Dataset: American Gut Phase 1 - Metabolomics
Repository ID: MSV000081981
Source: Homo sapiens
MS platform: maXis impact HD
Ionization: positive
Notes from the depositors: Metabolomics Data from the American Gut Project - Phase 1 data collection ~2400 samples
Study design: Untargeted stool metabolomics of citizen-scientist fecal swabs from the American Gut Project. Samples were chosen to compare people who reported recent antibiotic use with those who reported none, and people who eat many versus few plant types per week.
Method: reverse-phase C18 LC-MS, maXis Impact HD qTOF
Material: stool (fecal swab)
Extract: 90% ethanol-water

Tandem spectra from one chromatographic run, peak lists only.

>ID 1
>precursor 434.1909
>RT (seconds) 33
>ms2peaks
434.1874 <100.0>
416.1746 <24.4>
409.8038 <6.4>
392.1748 <14.6>
389.1643 <10.8>
389.0363 <9.2>
368.2383 <8.5>
366.0021 <8.5>
365.0565 <7.8>
347.1526 <8.1>
340.9641 <9.8>
331.2131 <9.5>
318.0894 <8.8>
310.0850 <7.1>
306.1372 <7.1>
289.1724 <8.1>
277.0054 <10.8>
258.0723 <6.8>
257.1919 <14.9>
242.9243 <8.1>
210.9854 <8.1>
193.9762 <10.2>
191.0383 <7.5>
169.0948 <16.9>
161.1316 <10.2>
127.1277 <11.5>
113.0875 <9.5>
111.0945 <11.5>
//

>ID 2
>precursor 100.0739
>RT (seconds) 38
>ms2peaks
100.0758 <100.0>
97.0145 <12.8>
90.9473 <9.0>
88.0235 <9.8>
84.0799 <14.8>
//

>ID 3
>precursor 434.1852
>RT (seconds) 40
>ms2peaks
434.1848 <100.0>
406.4962 <7.5>
392.1531 <4.9>
375.0298 <9.5>
365.9308 <4.6>
362.8969 <6.4>
340.9567 <5.1>
329.1711 <5.1>
323.1599 <5.5>
305.1088 <6.0>
303.0123 <6.0>
300.1634 <4.9>
267.0596 <5.5>
256.0722 <4.6>
253.0788 <6.6>
244.0896 <5.5>
242.0208 <5.3>
205.0543 <5.5>
201.1212 <5.3>
201.0683 <9.5>
199.1580 <5.5>
188.0608 <10.2>
169.0945 <4.9>
140.0875 <8.2>
127.0852 <5.5>
120.0831 <6.4>
100.0184 <9.5>
98.0957 <10.6>
//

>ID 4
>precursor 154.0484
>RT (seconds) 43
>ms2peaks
154.0496 <100.0>
137.0330 <11.4>
136.9500 <7.6>
134.9439 <11.4>
130.9783 <6.3>
113.9632 <4.9>
//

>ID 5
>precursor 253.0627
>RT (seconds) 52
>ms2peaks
235.1895 <55.6>
230.8615 <61.1>
228.9594 <69.5>
193.0829 <100.0>
185.0841 <61.1>
155.9729 <91.7>
135.1153 <86.1>
//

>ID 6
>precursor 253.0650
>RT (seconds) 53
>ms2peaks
253.0649 <100.0>
234.0662 <6.6>
207.1341 <11.1>
181.9249 <6.3>
175.0726 <14.1>
172.9514 <6.9>
134.0331 <7.5>
97.0043 <8.7>
//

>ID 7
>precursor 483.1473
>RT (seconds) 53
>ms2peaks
483.1425 <49.2>
476.8286 <6.1>
462.1964 <7.1>
424.5186 <9.6>
422.9703 <5.5>
414.9764 <9.3>
405.7613 <6.4>
389.0524 <11.3>
388.8515 <9.6>
370.0719 <6.4>
366.9720 <8.0>
359.2499 <5.5>
347.9860 <5.5>
326.8915 <6.4>
297.0263 <8.0>
276.0603 <6.8>
260.8906 <12.9>
254.0659 <14.5>
253.0672 <100.0>
250.0446 <11.9>
248.9944 <5.8>
232.9388 <5.5>
209.0390 <9.0>
190.8600 <7.7>
//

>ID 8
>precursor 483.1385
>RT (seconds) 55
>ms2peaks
469.7893 <9.8>
466.2355 <5.9>
438.0315 <8.9>
430.4947 <7.4>
421.0861 <5.9>
402.4940 <6.8>
382.9967 <7.1>
381.8406 <5.3>
380.8972 <7.1>
349.7666 <5.0>
346.8372 <5.3>
311.0005 <12.2>
307.1535 <5.0>
269.1342 <6.8>
256.8955 <6.8>
256.1393 <5.3>
255.0745 <8.9>
253.0654 <100.0>
251.0860 <6.5>
248.0784 <6.2>
232.0474 <7.1>
227.1955 <5.6>
164.0235 <10.7>
//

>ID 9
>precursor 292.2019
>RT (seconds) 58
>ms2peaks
292.1982 <20.9>
272.1593 <5.6>
266.0542 <8.5>
265.0587 <100.0>
247.1124 <5.6>
247.0456 <45.8>
232.0650 <6.2>
222.0085 <18.0>
221.0695 <33.0>
207.0513 <11.8>
204.0942 <6.5>
201.0093 <7.5>
195.0531 <20.9>
177.0423 <9.8>
176.1048 <16.0>
171.1443 <6.9>
155.1134 <7.5>
151.0303 <7.5>
133.0171 <18.6>
117.0581 <9.1>
//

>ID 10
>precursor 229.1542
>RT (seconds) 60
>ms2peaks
229.1511 <100.0>
213.0515 <23.6>
210.0259 <34.8>
203.0357 <27.0>
195.9594 <36.0>
186.9506 <20.2>
182.9042 <25.9>
163.9288 <29.2>
136.9501 <28.1>
132.8658 <50.6>
128.9488 <77.5>
118.9298 <32.6>
85.0279 <40.5>
83.0487 <47.2>
//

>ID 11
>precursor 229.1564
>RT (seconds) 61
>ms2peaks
229.1548 <100.0>
204.9643 <27.5>
186.9551 <33.3>
182.9055 <27.5>
182.0815 <36.2>
//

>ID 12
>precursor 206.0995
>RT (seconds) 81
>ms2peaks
200.9876 <4.3>
189.0727 <21.3>
189.0079 <4.3>
188.1858 <4.1>
188.0691 <100.0>
179.9534 <6.1>
170.0571 <13.1>
160.0729 <6.5>
160.0470 <4.9>
159.0895 <22.7>
146.0587 <16.6>
145.0818 <5.0>
144.0822 <13.7>
118.0654 <14.3>
//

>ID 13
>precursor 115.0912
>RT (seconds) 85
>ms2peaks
115.0947 <100.0>
108.9541 <18.2>
100.9435 <28.5>
//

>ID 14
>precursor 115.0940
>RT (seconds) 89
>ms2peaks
74.9304 <100.0>
//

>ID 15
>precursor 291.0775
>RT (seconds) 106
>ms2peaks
291.0797 <100.0>
289.0849 <62.0>
272.9531 <5.0>
266.9218 <5.0>
265.0940 <17.1>
251.0825 <4.2>
251.0558 <5.7>
249.0638 <5.7>
247.0808 <6.2>
241.0618 <6.2>
239.0753 <6.9>
232.0860 <6.2>
231.0838 <7.4>
221.0701 <13.4>
207.0567 <7.2>
203.0572 <16.1>
195.0543 <16.1>
189.1305 <6.7>
187.0192 <6.0>
181.9018 <12.9>
180.0413 <5.0>
177.0454 <7.9>
165.0326 <10.2>
151.0265 <13.6>
144.1083 <5.7>
137.0081 <4.5>
134.0168 <13.1>
133.0178 <19.8>
//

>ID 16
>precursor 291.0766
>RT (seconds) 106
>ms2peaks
291.0784 <95.5>
289.0866 <100.0>
271.0357 <8.0>
266.0527 <5.9>
265.0872 <16.8>
256.9040 <7.4>
251.0790 <9.0>
250.9481 <6.4>
243.0261 <7.7>
240.0464 <9.0>
233.0629 <9.6>
229.1574 <10.6>
223.0600 <7.4>
221.0665 <11.2>
212.9731 <10.4>
207.0551 <18.9>
205.0960 <7.4>
201.9298 <6.9>
195.0555 <19.2>
187.0536 <6.6>
185.9839 <8.2>
178.0291 <6.9>
177.0462 <28.5>
169.0408 <6.1>
166.9983 <6.4>
163.0242 <6.9>
143.0384 <9.0>
109.0632 <8.8>
//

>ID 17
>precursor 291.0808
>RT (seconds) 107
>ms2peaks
291.0778 <100.0>
289.1477 <6.6>
289.0882 <85.2>
266.0977 <3.9>
265.0953 <15.5>
262.1063 <7.0>
251.0764 <12.1>
247.0948 <6.1>
246.1567 <3.9>
221.0724 <12.1>
221.0256 <3.9>
219.0602 <3.7>
215.0869 <4.4>
207.0547 <4.3>
195.0511 <3.6>
177.0409 <14.8>
131.9579 <4.9>
//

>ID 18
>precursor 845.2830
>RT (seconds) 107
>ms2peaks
705.0135 <4.1>
698.4826 <4.8>
572.1961 <12.0>
571.1945 <42.2>
298.0937 <6.8>
297.0913 <100.0>
//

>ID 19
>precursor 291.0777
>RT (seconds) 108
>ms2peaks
291.0792 <91.6>
289.0866 <100.0>
267.0015 <5.3>
265.0938 <11.2>
247.0843 <6.0>
241.0194 <4.0>
239.0292 <7.0>
233.0609 <4.0>
231.0858 <7.7>
231.0486 <4.7>
221.0649 <12.0>
214.9598 <4.0>
207.0541 <13.0>
203.0593 <6.2>
199.0465 <5.1>
195.0570 <6.2>
178.0458 <6.0>
177.0344 <7.9>
159.0320 <5.8>
133.0161 <13.2>
114.9719 <4.7>
//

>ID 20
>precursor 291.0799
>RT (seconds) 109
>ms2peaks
291.0807 <100.0>
289.0879 <59.5>
278.0644 <3.2>
265.0914 <3.2>
256.1576 <3.1>
252.0827 <5.0>
249.9596 <3.2>
247.0891 <3.4>
239.0889 <4.2>
238.9187 <3.8>
236.9010 <4.0>
232.1003 <9.7>
231.0819 <9.2>
221.0714 <7.0>
210.0942 <4.1>
209.0260 <3.4>
207.9598 <2.6>
207.0591 <9.4>
204.0619 <2.9>
203.0576 <2.6>
195.0497 <6.4>
178.0447 <3.1>
177.0420 <19.9>
176.1519 <3.4>
158.9195 <2.4>
140.0625 <3.4>
133.0119 <3.6>
//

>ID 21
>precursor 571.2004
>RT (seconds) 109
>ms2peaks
571.1966 <43.8>
413.1135 <4.3>
298.0927 <10.1>
297.0905 <100.0>
291.0737 <4.4>
//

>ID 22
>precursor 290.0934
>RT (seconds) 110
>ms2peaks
290.0899 <100.0>
288.0649 <9.8>
286.2202 <9.8>
275.0292 <8.8>
272.0501 <8.2>
271.0804 <9.8>
265.0955 <12.7>
249.1881 <8.2>
249.1071 <16.0>
235.1263 <8.5>
234.0455 <7.5>
232.0886 <9.5>
231.0787 <44.4>
231.0172 <12.4>
221.0730 <28.4>
212.0221 <12.4>
207.0462 <17.3>
203.0879 <9.1>
203.0594 <16.0>
177.0416 <39.2>
163.0518 <7.2>
163.0238 <12.7>
160.0377 <9.1>
159.0279 <8.2>
145.0141 <24.5>
139.0515 <10.8>
132.1044 <12.7>
86.0951 <8.5>
//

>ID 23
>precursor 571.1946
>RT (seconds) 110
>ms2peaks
571.1953 <37.2>
509.1872 <4.2>
414.0800 <4.2>
316.1789 <4.2>
313.1819 <5.0>
298.1008 <13.3>
297.0922 <100.0>
291.0746 <4.2>
248.0531 <5.4>
228.9247 <4.0>
195.0588 <11.4>
190.9962 <4.0>
//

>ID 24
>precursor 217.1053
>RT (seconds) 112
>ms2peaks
217.1031 <100.0>
214.0208 <11.4>
205.0374 <9.7>
182.9644 <6.7>
154.1203 <5.4>
138.0516 <7.0>
//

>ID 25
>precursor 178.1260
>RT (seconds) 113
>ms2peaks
178.1240 <100.0>
172.9482 <7.9>
167.1419 <5.5>
166.9848 <7.1>
159.9496 <5.8>
158.9265 <8.8>
156.9758 <7.7>
150.0148 <6.3>
149.0084 <6.3>
132.0022 <7.4>
121.0456 <8.2>
120.0517 <5.5>
119.0469 <15.1>
104.0038 <8.5>
//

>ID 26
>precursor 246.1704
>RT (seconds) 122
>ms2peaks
246.1678 <100.0>
244.0756 <4.1>
243.7586 <3.8>
242.1166 <5.8>
224.0886 <5.3>
213.0762 <6.2>
198.9919 <7.9>
195.0493 <5.0>
191.0921 <4.1>
188.0980 <12.3>
184.0737 <7.2>
172.0833 <7.5>
161.1005 <7.5>
156.0807 <4.6>
142.0818 <5.5>
124.0844 <7.2>
120.0798 <7.5>
117.0701 <4.8>
113.9377 <6.7>
97.0629 <7.2>
85.0274 <13.0>
74.9324 <4.8>
//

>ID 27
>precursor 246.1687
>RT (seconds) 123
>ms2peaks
246.1704 <100.0>
239.1155 <5.9>
237.0223 <4.4>
228.0715 <4.9>
206.1429 <7.4>
188.0665 <4.7>
187.1043 <6.2>
172.9556 <4.7>
170.9667 <4.2>
164.9165 <5.7>
156.0825 <3.8>
154.0749 <4.7>
144.1063 <4.9>
124.0822 <8.0>
113.0930 <8.3>
109.0634 <4.5>
95.0805 <5.5>
85.0278 <39.4>
//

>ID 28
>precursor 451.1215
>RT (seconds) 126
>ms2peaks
451.1215 <100.0>
449.2398 <2.2>
435.2063 <3.3>
435.1431 <2.4>
409.9662 <3.0>
409.2278 <3.8>
406.0277 <3.5>
397.0809 <4.5>
360.2480 <2.2>
335.1353 <2.4>
333.2105 <3.3>
331.1524 <2.3>
318.1590 <2.7>
314.0839 <2.2>
301.1609 <2.2>
284.0629 <2.6>
271.0948 <4.6>
268.1494 <3.6>
261.0072 <3.2>
253.9937 <2.4>
245.0912 <2.2>
237.0737 <3.7>
203.1077 <2.6>
177.0972 <2.7>
167.1067 <2.6>
159.0882 <3.0>
138.0904 <3.1>
133.0988 <2.4>
//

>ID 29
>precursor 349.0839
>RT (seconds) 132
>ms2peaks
349.0829 <100.0>
347.1553 <3.1>
337.0695 <2.5>
331.0936 <3.5>
292.0891 <3.6>
291.0798 <26.7>
288.0747 <2.6>
265.0621 <5.4>
265.0219 <2.6>
240.0986 <2.9>
239.0853 <4.4>
235.0435 <2.6>
233.0799 <4.5>
227.2027 <3.6>
221.0697 <28.0>
219.0519 <4.1>
217.2233 <3.7>
204.0624 <3.6>
195.0509 <3.9>
177.1295 <3.2>
177.0617 <3.2>
177.0366 <5.2>
175.0267 <6.5>
159.0323 <9.1>
155.1035 <3.6>
151.0232 <4.4>
132.9978 <2.7>
112.9903 <2.9>
//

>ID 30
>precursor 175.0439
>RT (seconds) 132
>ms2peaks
175.0421 <100.0>
156.1002 <3.0>
155.0463 <19.6>
151.0285 <6.5>
150.8989 <4.5>
146.0398 <20.9>
145.0184 <2.2>
142.0367 <5.4>
141.0470 <4.0>
133.0335 <3.8>
133.0126 <4.6>
126.0428 <13.2>
124.0279 <1.9>
98.0585 <4.1>
91.0201 <3.4>
84.0872 <3.7>
//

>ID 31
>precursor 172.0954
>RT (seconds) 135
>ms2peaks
172.0954 <100.0>
132.0024 <4.7>
126.0883 <40.8>
83.0839 <14.2>
//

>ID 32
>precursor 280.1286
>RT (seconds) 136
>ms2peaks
280.1248 <100.0>
278.0806 <5.3>
260.0789 <5.3>
259.0702 <6.2>
259.0230 <6.7>
257.0975 <6.9>
250.0984 <13.1>
247.0467 <5.1>
239.0780 <6.5>
236.1442 <18.0>
234.0555 <7.8>
214.9172 <7.4>
206.1066 <5.8>
205.1015 <5.3>
205.0143 <4.8>
168.0766 <7.8>
167.0824 <13.8>
165.0658 <41.0>
154.0867 <6.5>
151.0532 <8.1>
150.0800 <5.3>
149.0673 <16.1>
138.0763 <6.5>
136.0715 <8.5>
134.0575 <8.3>
122.0535 <7.6>
97.0975 <5.3>
84.0738 <7.4>
//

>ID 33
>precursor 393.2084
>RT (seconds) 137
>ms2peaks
393.2062 <100.0>
382.1581 <7.7>
361.1557 <5.1>
349.8088 <4.5>
349.0241 <4.5>
343.9944 <5.7>
335.1676 <8.2>
333.9955 <7.4>
314.9652 <8.0>
275.0289 <5.4>
256.0163 <6.0>
238.0721 <6.2>
228.0518 <7.1>
227.2004 <7.4>
207.0549 <8.0>
189.0353 <10.2>
180.1009 <7.4>
//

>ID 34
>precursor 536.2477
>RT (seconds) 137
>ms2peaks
536.2445 <100.0>
534.2838 <15.0>
527.1101 <8.8>
518.8193 <11.9>
472.7164 <8.0>
445.2377 <7.0>
431.1122 <6.5>
415.1609 <11.9>
376.2095 <8.8>
376.1303 <8.5>
370.1389 <7.8>
360.9742 <5.9>
318.1346 <7.0>
300.0494 <9.3>
275.0545 <8.0>
272.9655 <7.0>
272.1409 <6.2>
255.0019 <6.5>
250.0761 <7.8>
249.0548 <7.5>
242.9884 <5.9>
232.0767 <7.8>
193.0750 <9.0>
169.1037 <7.8>
159.1082 <10.3>
133.0807 <5.9>
131.0684 <15.2>
119.0583 <7.0>
//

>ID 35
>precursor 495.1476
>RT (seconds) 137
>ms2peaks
495.1481 <100.0>
493.1664 <2.8>
493.0775 <4.2>
474.5555 <2.4>
452.1407 <3.1>
434.9364 <2.3>
434.8478 <3.4>
434.7684 <2.2>
377.0583 <3.0>
375.1965 <16.2>
375.1322 <2.5>
350.9641 <2.5>
338.1738 <2.4>
307.0476 <2.8>
303.1385 <2.3>
301.1389 <3.3>
295.1195 <2.2>
265.0993 <2.8>
245.1198 <4.4>
243.1149 <2.2>
241.1545 <2.3>
225.0219 <2.2>
215.1378 <2.2>
199.0408 <2.2>
175.1467 <2.4>
160.0224 <2.7>
111.0373 <2.2>
110.0710 <2.9>
//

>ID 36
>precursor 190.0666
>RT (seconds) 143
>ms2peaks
190.0668 <100.0>
177.0598 <1.8>
174.9964 <2.7>
168.0548 <4.2>
167.9778 <4.5>
163.0327 <2.5>
162.0563 <2.5>
161.0645 <43.6>
160.0629 <2.7>
152.0585 <2.4>
151.0585 <3.0>
150.9400 <2.5>
148.0568 <8.6>
146.0424 <2.4>
145.0176 <2.5>
144.0437 <6.5>
139.0484 <10.3>
137.0128 <2.6>
135.0466 <2.2>
127.0431 <2.2>
126.0429 <9.5>
122.0406 <5.5>
87.0981 <2.1>
//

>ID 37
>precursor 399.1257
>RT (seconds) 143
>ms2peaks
399.1258 <100.0>
397.0967 <5.4>
385.2052 <5.1>
383.3498 <5.4>
379.2052 <4.3>
379.1141 <17.2>
367.1958 <3.6>
349.0359 <4.6>
341.1204 <41.0>
329.0769 <4.3>
321.1006 <4.4>
291.0784 <5.2>
291.0484 <4.5>
287.0519 <3.8>
273.1310 <8.0>
254.1127 <3.3>
244.0798 <3.5>
243.0459 <3.9>
217.0879 <3.3>
213.1031 <5.7>
207.0030 <3.5>
201.8583 <4.2>
185.0056 <3.6>
175.0993 <4.2>
147.1166 <3.3>
136.0100 <3.7>
93.0678 <3.3>
89.0571 <4.4>
//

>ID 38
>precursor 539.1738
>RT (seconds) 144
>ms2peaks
539.1733 <100.0>
537.1516 <2.1>
536.1730 <2.3>
520.1814 <2.1>
469.0342 <3.9>
459.2184 <4.6>
457.1883 <2.4>
444.9580 <2.1>
439.2376 <3.9>
437.2274 <2.6>
435.2162 <2.2>
421.0453 <3.3>
420.2403 <2.5>
419.2278 <15.6>
415.0306 <2.2>
370.0435 <3.4>
367.0931 <2.2>
355.1978 <2.0>
332.9504 <2.7>
301.1005 <2.2>
288.1502 <4.2>
233.1492 <2.3>
215.0383 <2.1>
204.0437 <4.2>
193.0282 <2.1>
188.0655 <2.3>
136.0746 <2.6>
135.9873 <3.4>
//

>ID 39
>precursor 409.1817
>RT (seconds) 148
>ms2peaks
409.1813 <100.0>
407.1852 <21.4>
407.0370 <3.6>
391.2297 <3.5>
377.0875 <3.7>
368.8172 <3.0>
364.0313 <3.9>
361.1931 <3.9>
361.1471 <4.2>
339.2220 <3.3>
331.1050 <3.0>
320.1057 <3.2>
292.8833 <3.3>
279.0640 <3.1>
278.1105 <4.4>
277.0900 <3.6>
275.1071 <3.6>
249.1087 <4.9>
241.0024 <2.8>
233.0859 <2.8>
233.0641 <4.0>
229.1031 <4.1>
210.1509 <3.0>
201.9166 <6.0>
142.0314 <4.7>
130.0603 <3.9>
116.0742 <2.7>
113.0935 <3.2>
//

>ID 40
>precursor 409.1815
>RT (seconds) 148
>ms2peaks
409.1838 <26.2>
407.1886 <100.0>
349.1840 <14.0>
//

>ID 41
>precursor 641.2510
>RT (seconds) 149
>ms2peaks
372.2276 <16.5>
371.2281 <100.0>
271.0290 <15.3>
177.1093 <9.0>
156.0117 <10.0>
133.0847 <21.9>
89.0591 <8.3>
//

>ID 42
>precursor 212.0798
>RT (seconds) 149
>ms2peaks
212.0797 <100.0>
208.0602 <2.7>
207.0510 <3.7>
203.0644 <1.8>
195.1224 <3.4>
190.0702 <2.7>
189.0468 <2.1>
183.0774 <38.1>
181.0373 <1.9>
177.0522 <2.4>
174.0728 <2.6>
168.0482 <1.6>
163.0271 <4.1>
161.0636 <19.4>
160.0453 <1.5>
159.0486 <4.0>
152.0588 <3.1>
148.0574 <6.2>
146.0392 <2.2>
145.0157 <5.1>
139.0509 <16.6>
126.0441 <9.5>
115.0061 <2.5>
100.9832 <2.4>
95.0278 <1.7>
//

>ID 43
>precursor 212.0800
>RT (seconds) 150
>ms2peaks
212.0802 <100.0>
207.0546 <3.3>
190.0669 <2.9>
189.0409 <1.5>
183.0768 <25.1>
181.0608 <1.7>
181.0376 <1.3>
168.0512 <4.0>
163.0246 <3.4>
162.0659 <1.3>
161.0643 <26.5>
159.0495 <1.8>
155.0483 <1.8>
152.0619 <3.7>
148.0557 <8.3>
147.0588 <1.7>
146.0393 <1.1>
145.0157 <1.1>
139.0510 <12.4>
126.0415 <2.1>
117.0384 <1.1>
//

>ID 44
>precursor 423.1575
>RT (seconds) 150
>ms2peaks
423.1598 <23.7>
421.1678 <100.0>
363.1616 <19.3>
//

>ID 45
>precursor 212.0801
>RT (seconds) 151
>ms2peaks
212.0799 <100.0>
208.0594 <2.1>
188.0785 <1.5>
185.0719 <1.5>
184.0732 <1.6>
183.0782 <30.6>
182.0791 <1.9>
181.0412 <2.1>
177.0409 <2.0>
174.0685 <4.0>
169.0692 <1.4>
168.0521 <4.3>
163.0224 <1.6>
161.0640 <33.5>
161.0356 <1.7>
154.0687 <1.7>
152.0576 <2.6>
148.0580 <4.6>
147.0572 <3.9>
146.0403 <1.4>
145.9981 <1.7>
139.0513 <7.4>
138.0499 <2.4>
126.0439 <1.5>
118.9995 <2.0>
103.0387 <2.6>
102.9708 <1.4>
86.0996 <1.9>
//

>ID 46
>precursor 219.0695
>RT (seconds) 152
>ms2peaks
219.0696 <100.0>
207.0547 <3.2>
196.0655 <1.2>
190.0673 <25.1>
189.8481 <1.6>
186.0522 <1.3>
181.0619 <10.3>
177.0420 <2.1>
177.0067 <2.3>
170.0544 <1.2>
168.0526 <23.9>
163.0301 <1.3>
161.0644 <13.1>
159.2067 <1.3>
159.0505 <5.2>
155.0982 <1.3>
155.0425 <3.4>
148.0535 <3.1>
146.0400 <6.6>
141.0841 <1.1>
139.0511 <8.0>
133.0333 <3.0>
133.0139 <1.9>
126.0467 <3.2>
120.0225 <2.0>
117.0403 <1.2>
115.0042 <2.4>
103.0379 <1.0>
//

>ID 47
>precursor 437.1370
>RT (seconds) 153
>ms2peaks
437.1356 <100.0>
435.2287 <8.0>
435.0714 <1.3>
380.1271 <4.9>
379.1254 <13.8>
363.1283 <1.3>
357.8020 <1.6>
353.1790 <1.3>
321.1189 <2.3>
291.1121 <2.9>
283.1264 <1.3>
277.0963 <3.1>
265.0917 <4.0>
260.9394 <1.3>
258.0754 <1.6>
251.0787 <3.1>
238.0383 <1.6>
233.0636 <3.2>
225.0632 <1.6>
221.0695 <6.3>
207.0478 <1.5>
205.0102 <1.3>
203.0550 <2.8>
195.0530 <3.3>
190.0450 <2.3>
177.0394 <3.2>
163.0274 <2.8>
158.8008 <1.6>
//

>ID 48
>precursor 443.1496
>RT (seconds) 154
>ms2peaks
443.1498 <100.0>
441.2695 <2.5>
441.1194 <7.3>
419.1229 <5.3>
407.7069 <3.1>
399.1614 <2.7>
386.1382 <8.2>
385.1981 <2.8>
385.1400 <49.4>
380.2538 <2.5>
376.1522 <2.7>
365.1781 <2.6>
341.1097 <2.7>
341.0758 <2.7>
330.1083 <2.6>
329.1508 <2.9>
296.1617 <4.3>
295.0708 <3.7>
276.0625 <2.8>
252.1516 <5.3>
237.0662 <2.6>
216.1411 <3.1>
215.1420 <3.1>
207.0452 <6.1>
203.9550 <3.5>
131.0692 <3.7>
93.0710 <3.3>
89.0608 <2.7>
//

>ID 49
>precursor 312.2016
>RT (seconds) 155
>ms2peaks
310.1632 <19.1>
296.1776 <28.2>
296.1558 <26.7>
295.1785 <19.9>
295.1549 <16.8>
273.0210 <21.4>
255.9252 <20.6>
255.1076 <23.7>
251.1530 <32.8>
236.9380 <18.3>
233.1617 <16.0>
222.1341 <16.0>
211.0196 <17.6>
207.1198 <42.7>
181.0748 <19.1>
179.0262 <18.3>
177.1087 <21.4>
175.0980 <45.8>
133.0833 <100.0>
131.0705 <69.4>
126.1253 <30.5>
103.0720 <17.6>
102.0560 <38.9>
95.0914 <15.3>
90.0462 <21.4>
89.0573 <84.7>
87.0411 <42.7>
79.0184 <19.1>
//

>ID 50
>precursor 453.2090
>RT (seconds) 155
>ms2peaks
453.2073 <100.0>
451.2102 <8.2>
419.0833 <1.0>
411.2227 <1.3>
402.9324 <1.1>
393.4720 <1.5>
393.2127 <1.3>
379.9012 <1.6>
366.1687 <1.1>
364.1151 <0.9>
363.1612 <1.1>
354.9796 <1.3>
344.8757 <1.0>
331.0066 <0.9>
323.1994 <1.0>
314.3687 <1.1>
312.0678 <1.0>
271.0789 <1.0>
261.9422 <1.0>
252.1554 <2.2>
241.1297 <1.5>
238.0645 <1.1>
199.1115 <2.0>
192.0632 <1.6>
189.0454 <1.0>
167.1755 <1.1>
132.1006 <1.3>
120.0796 <2.8>
//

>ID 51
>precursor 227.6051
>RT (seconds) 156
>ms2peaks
225.0540 <14.8>
221.0710 <7.2>
219.8475 <11.0>
207.0518 <48.7>
205.0904 <100.0>
204.0819 <7.4>
196.0868 <12.2>
193.0675 <6.8>
191.0089 <10.4>
189.0431 <23.0>
184.0637 <6.6>
183.0768 <53.7>
181.0360 <18.6>
176.0905 <7.2>
174.0704 <7.8>
163.0269 <34.3>
162.0656 <6.8>
161.0639 <37.7>
148.0527 <16.8>
147.0476 <6.4>
145.0140 <9.2>
139.0504 <25.0>
135.0544 <7.8>
125.8617 <9.4>
125.0746 <9.6>
117.0394 <7.6>
100.9892 <10.8>
89.0582 <7.0>
//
